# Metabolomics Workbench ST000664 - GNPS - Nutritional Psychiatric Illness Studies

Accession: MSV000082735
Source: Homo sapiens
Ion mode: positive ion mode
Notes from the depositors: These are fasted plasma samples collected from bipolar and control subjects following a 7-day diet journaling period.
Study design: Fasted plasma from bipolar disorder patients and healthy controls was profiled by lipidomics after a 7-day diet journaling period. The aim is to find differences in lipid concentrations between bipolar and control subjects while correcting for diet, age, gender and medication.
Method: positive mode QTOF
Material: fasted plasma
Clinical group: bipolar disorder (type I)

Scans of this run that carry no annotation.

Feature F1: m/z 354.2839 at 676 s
high [over 33%] | 103.0755 175.1313 354.2835
mid [8 to 33%] | 59.0531
low [up to 8%] | 55.0558 57.0719 59.0622 87.0476 101.0942 107.9641 119.0735 135.1189 163.1395 236.1586 291.2693 294.0016 294.0161 319.1513 319.2648 337.2156 337.2649

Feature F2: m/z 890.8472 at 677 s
high [over 33%] | 591.5658 593.5823 617.5844 645.6106
mid [8 to 33%] | 589.5532 591.5168 603.5321 619.5968 619.6213 645.6326 673.6518 808.5789 873.8232
low [up to 8%] | 369.3494 547.4687 547.4918 563.5356 575.5035 577.5222 605.5615 804.5508 805.5425

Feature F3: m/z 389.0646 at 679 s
high [over 33%] | 195.0361
mid [8 to 33%] | 116.9685 371.0522
low [up to 8%] | 134.9786 389.0610

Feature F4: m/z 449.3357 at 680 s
high [over 33%] | 59.0625 449.3380
mid [8 to 33%] | 195.0386 254.9997 345.0235 373.0630
low [up to 8%] | 116.9692 196.0407

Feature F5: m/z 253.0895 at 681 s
high [over 33%] | 59.0631 116.9680 195.0364
mid [8 to 33%] | 253.0918
low [up to 8%] | 88.9368 134.9788

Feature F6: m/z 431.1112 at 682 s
high [over 33%] | 195.0357 237.0821
mid [8 to 33%] | 116.9681 431.1118

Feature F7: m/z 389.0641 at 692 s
high [over 33%] | 195.0361
mid [8 to 33%] | 116.9682 371.0540
low [up to 8%] | 134.9784 389.0638

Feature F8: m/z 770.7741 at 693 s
high [over 33%] | 475.5210 753.7447 770.7724
low [up to 8%] | 97.1029 111.1159 125.1331 184.0724 277.2147 305.2545 405.3692 419.3811 447.4848 492.5458 643.6476 705.4655

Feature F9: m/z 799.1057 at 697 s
high [over 33%] | 217.0177 411.0443
mid [8 to 33%] | 605.0740 799.0992
low [up to 8%] | 587.0587

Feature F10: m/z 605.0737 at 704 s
high [over 33%] | 217.0175 411.0456
mid [8 to 33%] | 605.0701

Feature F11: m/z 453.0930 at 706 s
high [over 33%] | 259.0640
mid [8 to 33%] | 217.0175 453.0942

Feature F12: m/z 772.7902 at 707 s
high [over 33%] | 475.5204 755.7606 772.7861
low [up to 8%] | 97.1009 184.0701 279.2282 298.2740 492.5480 517.4932 643.6384 657.6477

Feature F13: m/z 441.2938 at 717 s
high [over 33%] | 441.2960
low [up to 8%] | 59.0632 195.0394 217.0188 238.9928 247.0918 259.0648 261.0272 295.1696 295.9402 299.0124 314.9933 320.9271 358.9626 359.1553 359.2369 363.0050 364.1952 380.9187 380.9540 381.0141 381.0766 381.2309 383.3052 396.9424 422.9502 422.9652 424.3319

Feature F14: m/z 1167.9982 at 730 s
high [over 33%] | 429.3698 1167.9962
mid [8 to 33%] | 445.3668
low [up to 8%] | 503.4190

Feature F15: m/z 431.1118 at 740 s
high [over 33%] | 195.0356 237.0830
mid [8 to 33%] | 116.9686
low [up to 8%] | 134.9787 431.1086

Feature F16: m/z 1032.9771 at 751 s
high [over 33%] | 1032.9846
mid [8 to 33%] | 577.5187 733.7045 759.7215
low [up to 8%] | 549.4880 731.6917 761.7314 787.7485

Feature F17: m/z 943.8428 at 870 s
high [over 33%] | 943.8385
low [up to 8%] | 59.0630 865.5557

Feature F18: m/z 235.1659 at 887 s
high [over 33%] | 217.0175 235.1688
mid [8 to 33%] | 98.9761 114.9520 158.0122 179.1062 193.0201
low [up to 8%] | 57.0718 116.9677 128.9688 132.9621 133.9689 156.9989 177.0255 217.0471 217.1947 218.1112

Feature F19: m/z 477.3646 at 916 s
high [over 33%] | 59.0626 195.0331 416.9806 417.0500
mid [8 to 33%] | 217.0251 221.0395 223.0234 226.9891 241.1034 259.0654 269.0347 283.2240 313.0226 345.0862 372.9933 417.1428 460.2767
low [up to 8%] | 105.0278 133.0869 134.0925 217.0121 223.0342 232.9666 314.9854 315.0017 372.9334

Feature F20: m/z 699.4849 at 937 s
high [over 33%] | 699.4882
mid [8 to 33%] | 579.5317 601.5123
low [up to 8%] | 429.2328

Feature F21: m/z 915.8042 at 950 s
high [over 33%] | 915.8075
mid [8 to 33%] | 721.4790
low [up to 8%] | 59.0620 830.5698 833.6068

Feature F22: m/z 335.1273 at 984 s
high [over 33%] | 335.1250
mid [8 to 33%] | 256.9650
low [up to 8%] | 59.0626 98.9750 104.9916 146.8726 148.8893 149.0202 217.0180 232.9835 247.0225 250.9983 274.9718 290.8972 293.0012 314.9854 316.9283 317.0118

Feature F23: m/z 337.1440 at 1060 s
high [over 33%] | 279.0939 337.1456
mid [8 to 33%] | 59.0631 201.0467 216.9490 277.0250
low [up to 8%] | 128.9534 186.9961 195.0361 218.9448 232.9756 238.0820 254.9772 276.9550

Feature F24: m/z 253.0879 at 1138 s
high [over 33%] | 59.0628 116.9679 195.0358
mid [8 to 33%] | 253.0897
low [up to 8%] | 134.9784

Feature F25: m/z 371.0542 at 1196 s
high [over 33%] | 59.0624 116.9695 195.0347 371.0542
mid [8 to 33%] | 129.0569 232.9822 268.2634 293.0023 310.8941 311.0117 329.0076 353.0375
low [up to 8%] | 88.9432 111.0475 206.9274 250.9902 252.9527 254.9341 267.0022 274.8656 277.1834 292.9821 295.1894 310.8463 310.9110 310.9276 318.2100 352.8069

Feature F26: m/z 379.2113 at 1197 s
high [over 33%] | 214.9536
mid [8 to 33%] | 149.0232 154.9329 172.9435 196.9415 232.9611 256.9642 257.0010 258.9439 258.9611 275.0109 318.9979
low [up to 8%] | 98.9754 112.9221 198.9579 216.9521 249.0788 257.9717 260.9566 274.9755 276.9622 276.9808 296.9554 316.8846 318.9430 318.9694 337.0134 379.2142
